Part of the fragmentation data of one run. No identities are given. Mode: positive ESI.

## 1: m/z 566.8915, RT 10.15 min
++++ over 60%: [226.9528]
+++ 25 to 60%: [362.9202]
++ 5 to 25%: [90.9701 91.9819 101.0950 158.9667 183.0538 195.9859 256.8469 279.1055 295.8977 311.3028 312.3126 328.9675 330.9910 395.1590 415.0514 430.9125]

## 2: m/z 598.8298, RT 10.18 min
++++ over 60%: [226.9507]
+++ 25 to 60%: [158.9657 362.9310]
++ 5 to 25%: [87.9770 132.9875 188.0849 195.9684 216.9313 256.9632 283.2621 295.8995 368.9581 430.9222 431.9251 453.0629 504.9227 596.6105 597.3091]

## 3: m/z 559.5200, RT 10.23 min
++++ over 60%: [559.5186]
++ 5 to 25%: [78.0734 105.1324 120.9871 158.9619 226.9520 269.8160 315.9718 352.8900 352.9175 492.9239 493.0083 516.9941 557.2835 557.3075 557.4100]
+ up to 5%: [137.0544 298.0002]

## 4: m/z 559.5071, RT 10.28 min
++++ over 60%: [90.9770 158.9552 226.9478 256.9633 311.1979 340.9836 556.3887 557.3906]
+++ 25 to 60%: [104.0098 163.0016 183.9031 274.0262 284.8171 284.9576 323.0460 371.2353 515.3174 516.9672]

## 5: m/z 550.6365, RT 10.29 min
++++ over 60%: [550.6287]
++ 5 to 25%: [298.3457]
+ up to 5%: [80.9470 87.0435 107.0449 174.9396 209.1158 226.9479 291.1234 296.3289 355.1637 413.0823 417.1385 420.9147 439.2318 491.3120 536.7932 548.6200]

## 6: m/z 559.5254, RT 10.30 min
++++ over 60%: [559.5182]
++ 5 to 25%: [226.9526]
+ up to 5%: [90.9755 91.9812 107.9684 156.9966 158.9656 159.9708 163.0014 213.0064 279.0873 344.7978 375.9624 390.9622 489.2998 536.3669 557.3703 557.5668]

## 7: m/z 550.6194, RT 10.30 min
++++ over 60%: [298.3482]
++ 5 to 25%: [107.9639 226.9521 228.0723 276.0681 276.9601 299.3495 299.9473 315.0573 345.2426 394.8740 403.8054 415.0563 481.2511 510.8971 511.6106 530.8651 548.5327]

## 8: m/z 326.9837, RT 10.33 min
++++ over 60%: [90.9763 158.9615]
++ 5 to 25%: [104.0095 123.0432 148.0098 173.9908 186.2210 200.9472 207.1292 208.9752 240.9715 247.0945 260.0592 261.1315 261.8967 282.9071 325.1721]
+ up to 5%: [283.1580]

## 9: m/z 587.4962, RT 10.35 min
++++ over 60%: [226.9498 352.8990]
+++ 25 to 60%: [156.9853 162.9952 172.9875 216.9195 228.9272 235.9642 255.0556 283.2754 389.8966 402.0803 408.9504 434.8094 453.1100 528.8544 584.5157 585.4166]

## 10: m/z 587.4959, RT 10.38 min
++++ over 60%: [587.5018]
++ 5 to 25%: [81.0313 152.9660 158.9610 168.0402 195.9667 216.9328 217.9528 218.9261 226.9491 253.9357 260.9561 284.9017 311.0139 383.0068 390.9480 437.1386 516.4127]

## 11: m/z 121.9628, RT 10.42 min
++++ over 60%: [121.9648]
++ 5 to 25%: [94.0660]

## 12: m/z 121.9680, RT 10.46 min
++++ over 60%: [121.9656]
++ 5 to 25%: [82.9376 120.0803]

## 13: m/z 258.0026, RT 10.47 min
++++ over 60%: [90.9758]
+++ 25 to 60%: [190.9054 190.9688]
++ 5 to 25%: [87.9769 104.0079 120.9872 122.0185 129.9852 147.0166 155.9578 190.0173 190.9963 191.0184 229.1063 256.2617]

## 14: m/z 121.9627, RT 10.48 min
++++ over 60%: [121.9642]
++ 5 to 25%: [98.9507]

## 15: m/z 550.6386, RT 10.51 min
++++ over 60%: [550.6304]
++ 5 to 25%: [298.3461]
+ up to 5%: [158.9612 200.9580 216.9237 226.9546 251.0268 282.9784 293.1343 296.3359 299.3503 423.9485 472.1104 481.2322 547.3568 548.3623 548.4184 548.4984]

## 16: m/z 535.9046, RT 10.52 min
++++ over 60%: [282.2794]
++ 5 to 25%: [82.9415 85.0978 90.9745 135.9671 226.9590 232.1018 233.0292 240.9719 263.9600 283.0532 283.2852 299.3077 341.1989 368.9856 492.0457 532.8387 533.3384]

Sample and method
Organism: Homo sapiens
Instrument: impact
Material: feces
Extract: ethanol-water (9:1)
Time: day 0
Clinical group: healthy
Method: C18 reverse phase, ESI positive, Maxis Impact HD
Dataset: Malawi Legume Study
